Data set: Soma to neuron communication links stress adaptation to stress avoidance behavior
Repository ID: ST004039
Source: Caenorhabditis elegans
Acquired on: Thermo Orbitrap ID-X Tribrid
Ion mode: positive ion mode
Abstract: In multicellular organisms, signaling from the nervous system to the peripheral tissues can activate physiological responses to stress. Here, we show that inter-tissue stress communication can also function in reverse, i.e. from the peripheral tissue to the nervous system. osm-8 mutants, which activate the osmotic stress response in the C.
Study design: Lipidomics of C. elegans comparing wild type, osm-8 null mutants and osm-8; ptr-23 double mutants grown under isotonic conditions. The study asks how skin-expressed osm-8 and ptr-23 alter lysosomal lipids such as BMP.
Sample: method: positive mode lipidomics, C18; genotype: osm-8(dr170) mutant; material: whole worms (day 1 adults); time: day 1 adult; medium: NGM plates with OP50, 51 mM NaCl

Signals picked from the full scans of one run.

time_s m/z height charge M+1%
183 294.1910 1.7e5 - -
183 628.3581 1.0e5 - -
183 516.3164 1.0e5 - -
183 571.4606 9.7e4 - -
183 487.3609 9.7e4 - -
185 426.3577 6.0e5 1 28
185 494.2863 2.9e5 - -
185 703.9561 2.3e5 - -
185 304.2117 1.9e5 - -
185 363.2207 1.9e5 - -
185 1335.8964 1.9e5 - -
185 366.2484 1.4e5 - -
185 426.2332 9.9e4 - -
185 346.2587 9.6e4 - -
186 370.3678 3.4e5 - -
186 787.5260 2.2e5 2 99
186 330.1911 2.0e5 - -
186 389.5883 1.9e5 - -
186 483.4082 1.7e5 - -
186 429.2996 1.3e5 - -
186 405.2678 1.2e5 - -
186 347.2258 1.2e5 - -
186 286.1648 1.1e5 - -
186 394.2069 9.9e4 - -
188 670.4078 2.5e5 - -
188 270.2790 2.2e5 - -
188 525.3534 1.9e5 3 104
188 730.4280 1.5e5 - -
188 483.2559 1.2e5 - -
188 321.2788 1.2e5 - -
189 702.9529 5.8e5 2 78
189 468.9710 2.1e5 3 133
189 1404.8986 1.6e5 1 88
189 356.3523 1.5e5 - -
189 600.4681 1.5e5 - -
189 438.3577 1.2e5 - -
189 421.2628 1.1e5 - -
189 360.2744 9.6e4 - -
189 385.3463 9.3e4 - -
191 298.2740 5.2e5 1 20
